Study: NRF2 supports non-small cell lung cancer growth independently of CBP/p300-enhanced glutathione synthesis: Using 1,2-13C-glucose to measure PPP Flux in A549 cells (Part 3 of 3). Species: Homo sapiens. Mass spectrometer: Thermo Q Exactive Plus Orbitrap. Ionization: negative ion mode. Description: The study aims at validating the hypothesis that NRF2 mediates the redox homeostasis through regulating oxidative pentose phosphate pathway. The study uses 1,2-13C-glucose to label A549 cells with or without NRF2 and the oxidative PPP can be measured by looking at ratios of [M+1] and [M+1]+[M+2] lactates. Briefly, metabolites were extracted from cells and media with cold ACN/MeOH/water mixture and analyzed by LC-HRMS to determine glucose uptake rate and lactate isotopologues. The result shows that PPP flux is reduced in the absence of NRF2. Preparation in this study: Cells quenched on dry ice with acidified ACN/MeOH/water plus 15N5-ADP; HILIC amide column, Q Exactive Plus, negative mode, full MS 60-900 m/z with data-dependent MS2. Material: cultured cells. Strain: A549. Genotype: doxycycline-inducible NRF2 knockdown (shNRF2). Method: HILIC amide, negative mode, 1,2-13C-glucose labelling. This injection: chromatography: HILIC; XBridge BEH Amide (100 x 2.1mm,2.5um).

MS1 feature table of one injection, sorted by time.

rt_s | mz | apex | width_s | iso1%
299 | 211.037 | 1.3e6 | 8 | -
299 | 402.056 | 7.6e5 | 2 | 19
299 | 84.950 | 5.2e5 | 13 | -
299 | 259.971 | 3.6e5 | 2 | -
299 | 175.024 | 2.9e5 | 5 | -
299 | 252.486 | 2.9e5 | 3 | -
299 | 209.030 | 1.7e6 | 8 | 11
299 | 237.988 | 7.8e5 | 2 | -
299 | 147.029 | 7.8e5 | 5 | -
299 | 222.015 | 5.7e5 | 3 | -
299 | 155.001 | 3.1e6 | 15 | -
299 | 211.005 | 4.4e5 | 3 | -
299 | 217.989 | 4.1e5 | 3 | -
300 | 338.067 | 3.4e6 | 3 | 18
300 | 158.938 | 8.2e5 | 16 | -
300 | 570.129 | 7.7e5 | 1 | -
300 | 204.014 | 9.5e5 | 2 | -
300 | 406.062 | 5.3e5 | 2 | -
300 | 96.959 | 2.5e6 | 1 | -
300 | 365.968 | 7.5e5 | 3 | -
300 | 402.995 | 5.2e5 | 3 | -
300 | 140.986 | 4.4e5 | 3 | -
300 | 362.016 | 4.2e5 | 3 | -
300 | 284.911 | 3.9e5 | 3 | -
300 | 182.033 | 3.1e5 | 3 | -
301 | 530.089 | 1.7e6 | 2 | -
301 | 203.014 | 1.3e6 | 3 | -
301 | 423.032 | 1.1e6 | 2 | -
301 | 399.064 | 9.0e5 | 3 | 21
301 | 421.025 | 9.0e5 | 2 | 25
301 | 117.009 | 8.8e5 | 2 | -
301 | 287.025 | 6.1e5 | 3 | -
301 | 433.025 | 3.2e5 | 2 | -
301 | 196.894 | 5.2e6 | 4 | -
301 | 210.991 | 2.6e6 | 2 | 7
301 | 451.036 | 1.4e6 | 2 | 11
301 | 347.046 | 1.2e6 | 3 | -
301 | 363.010 | 1.2e6 | 2 | -
301 | 453.042 | 1.2e6 | 2 | -
301 | 91.030 | 9.8e5 | 3 | -
301 | 133.008 | 5.2e5 | 6 | -
301 | 363.965 | 4.4e5 | 2 | -
301 | 162.968 | 4.0e5 | 3 | -
301 | 343.020 | 3.6e5 | 3 | -
301 | 428.044 | 3.2e5 | 3 | -
301 | 184.985 | 2.8e6 | 4 | 6
301 | 261.030 | 9.5e5 | 3 | -
301 | 239.982 | 7.5e5 | 2 | -
301 | 385.002 | 7.2e5 | 3 | -
301 | 197.894 | 6.9e5 | 3 | -
301 | 553.075 | 6.2e5 | 3 | -
301 | 422.987 | 4.4e5 | 2 | -
301 | 167.996 | 4.1e5 | 2 | -
301 | 527.080 | 3.7e5 | 2 | -
301 | 152.985 | 3.5e5 | 3 | -
301 | 286.918 | 3.4e5 | 3 | -
301 | 186.992 | 2.2e6 | 3 | -
301 | 88.987 | 2.1e6 | 3 | -
301 | 224.971 | 7.2e5 | 4 | -
301 | 154.965 | 4.6e5 | 2 | -
301 | 355.038 | 3.6e5 | 2 | -
301 | 194.900 | 3.1e5 | 3 | -
302 | 198.955 | 5.9e5 | 2 | -
302 | 133.063 | 5.2e5 | 3 | -
302 | 274.873 | 4.0e5 | 3 | -
302 | 610.113 | 3.4e5 | 2 | 44
302 | 261.073 | 2.8e6 | 2 | 15
302 | 116.927 | 2.5e6 | 17 | -
302 | 194.905 | 1.9e6 | 2 | -
302 | 116.071 | 1.6e6 | 3 | -
302 | 82.953 | 1.6e6 | 10 | -
302 | 241.002 | 4.3e5 | 3 | -
302 | 140.985 | 3.2e5 | 2 | -
302 | 117.928 | 3.1e5 | 7 | -
302 | 195.905 | 3.1e5 | 2 | -
303 | 130.086 | 3.5e6 | 7 | -
303 | 233.030 | 4.8e5 | 2 | -
303 | 250.067 | 6.3e5 | 2 | -
303 | 448.109 | 3.4e5 | 2 | -
303 | 91.030 | 1.1e6 | 2 | -
303 | 105.037 | 4.8e5 | 10 | -
303 | 184.001 | 4.1e5 | 2 | -
304 | 88.987 | 3.4e6 | 5 | -
304 | 154.061 | 3.1e6 | 1 | 8
304 | 135.029 | 2.3e6 | 2 | 7
304 | 71.013 | 1.7e6 | 3 | -
304 | 197.057 | 1.6e6 | 3 | 10
304 | 113.034 | 1.1e6 | 3 | -
304 | 195.050 | 9.3e5 | 3 | 19
304 | 221.060 | 8.4e5 | 1 | -
304 | 165.040 | 7.3e5 | 3 | -
304 | 306.077 | 6.8e5 | 2 | -
304 | 162.040 | 6.2e5 | 1 | -
304 | 324.084 | 5.8e5 | 2 | -
304 | 90.046 | 4.9e5 | 7 | -
304 | 118.013 | 4.0e5 | 3 | -
304 | 280.036 | 4.5e6 | 6 | 6
304 | 89.023 | 3.6e6 | 3 | 11
304 | 72.992 | 6.8e5 | 2 | -
304 | 166.043 | 6.5e5 | 2 | -
304 | 463.102 | 5.2e5 | 3 | -
304 | 72.016 | 3.1e5 | 3 | -
304 | 608.213 | 2.2e6 | 3 | 18
304 | 243.077 | 4.2e5 | 4 | -
304 | 152.985 | 3.1e5 | 3 | -
305 | 425.146 | 5.1e6 | 3 | 14
305 | 135.023 | 3.5e5 | 2 | -
305 | 60.520 | 3.0e5 | 4 | -
305 | 122.984 | 3.1e6 | 4 | -
305 | 196.976 | 2.9e6 | 2 | -
305 | 225.064 | 1.4e6 | 4 | 9
305 | 289.115 | 8.3e5 | 3 | 24
305 | 411.131 | 7.7e5 | 3 | -
305 | 594.197 | 4.2e5 | 3 | -
305 | 617.193 | 4.9e5 | 3 | -
305 | 436.560 | 4.8e5 | 3 | -
305 | 216.051 | 3.0e6 | 3 | 24
305 | 128.034 | 2.9e6 | 3 | 8
305 | 130.086 | 2.7e6 | 2 | -
305 | 284.041 | 2.6e6 | 3 | 25
305 | 159.527 | 1.4e6 | 2 | 19
305 | 426.022 | 1.1e6 | 7 | -
305 | 146.045 | 7.2e5 | 5 | -
305 | 173.008 | 6.4e5 | 17 | -
305 | 252.064 | 6.2e5 | 2 | -
305 | 197.064 | 4.3e5 | 2 | -
305 | 258.062 | 4.0e5 | 2 | -
305 | 437.563 | 3.2e5 | 2 | -
306 | 251.060 | 2.6e6 | 2 | 21
306 | 111.008 | 2.5e6 | 6 | -
306 | 686.195 | 1.1e6 | 2 | 31
306 | 427.026 | 1.1e6 | 7 | -
306 | 434.127 | 8.1e5 | 2 | 50
306 | 507.141 | 5.9e5 | 2 | 40
306 | 160.530 | 4.9e5 | 3 | -
306 | 429.032 | 4.2e5 | 7 | -
306 | 169.039 | 3.7e5 | 4 | -
306 | 172.061 | 1.4e6 | 2 | -
306 | 243.061 | 1.3e6 | 3 | -
306 | 344.526 | 1.1e6 | 3 | 37
306 | 80.016 | 8.4e5 | 3 | -
306 | 244.065 | 7.4e5 | 3 | -
306 | 525.660 | 7.2e5 | 3 | 49
306 | 262.025 | 5.9e5 | 3 | -
306 | 435.557 | 5.5e5 | 2 | -
306 | 75.513 | 4.6e5 | 3 | -
306 | 173.064 | 3.5e5 | 3 | -
306 | 342.044 | 2.5e6 | 3 | 16
306 | 196.061 | 2.3e6 | 3 | -
306 | 91.030 | 1.1e6 | 3 | -
306 | 525.110 | 6.4e5 | 3 | -
306 | 527.592 | 4.2e5 | 1 | -
306 | 198.068 | 3.7e5 | 2 | -
307 | 344.024 | 7.9e5 | 4 | -
307 | 436.059 | 6.4e5 | 3 | -
307 | 428.029 | 5.6e5 | 6 | -
307 | 346.030 | 4.2e5 | 3 | -
307 | 430.036 | 3.8e5 | 6 | -
307 | 290.556 | 3.5e5 | 2 | -
307 | 345.529 | 3.4e5 | 5 | -
307 | 259.023 | 8.3e5 | 3 | -
307 | 382.048 | 6.5e5 | 2 | 56
308 | 291.017 | 4.6e5 | 2 | -
308 | 510.002 | 7.9e5 | 8 | -
308 | 290.013 | 7.5e5 | 2 | 55
308 | 583.040 | 5.9e5 | 2 | -
308 | 115.030 | 5.4e5 | 2 | -
308 | 381.547 | 5.3e5 | 2 | -
308 | 133.008 | 5.2e5 | 5 | -
308 | 584.044 | 4.8e5 | 2 | -
308 | 403.999 | 4.5e5 | 2 | -
308 | 291.518 | 2.9e5 | 2 | -
308 | 505.989 | 2.8e6 | 8 | -
308 | 581.034 | 1.4e6 | 2 | 58
308 | 507.995 | 1.4e6 | 8 | -
308 | 402.995 | 9.2e5 | 2 | -
308 | 305.045 | 7.5e5 | 14 | -
308 | 133.008 | 6.0e5 | 3 | -
308 | 177.031 | 4.7e5 | 2 | -
308 | 585.047 | 3.7e5 | 2 | 27
308 | 405.002 | 3.0e5 | 2 | -
308 | 130.086 | 3.0e6 | 2 | -
308 | 506.992 | 2.2e6 | 8 | -
308 | 87.008 | 5.1e5 | 15 | -
309 | 114.935 | 7.4e5 | 3 | -
309 | 102.055 | 5.6e5 | 60 | -
309 | 133.020 | 5.3e5 | 6 | -
309 | 116.071 | 1.6e6 | 7 | 8
309 | 117.009 | 1.1e6 | 2 | -
309 | 508.999 | 1.1e6 | 7 | -
309 | 174.988 | 3.4e6 | 2 | 9
309 | 387.118 | 4.5e5 | 3 | -
309 | 61.017 | 5.1e6 | 4 | -
309 | 61.987 | 1.5e6 | 3 | -
309 | 125.899 | 3.4e5 | 2 | -
310 | 422.088 | 7.4e5 | 2 | 20
310 | 114.055 | 1.8e6 | 33 | -
310 | 117.009 | 1.2e6 | 1 | -
310 | 116.933 | 5.4e5 | 4 | -
310 | 90.046 | 4.3e5 | 2 | -
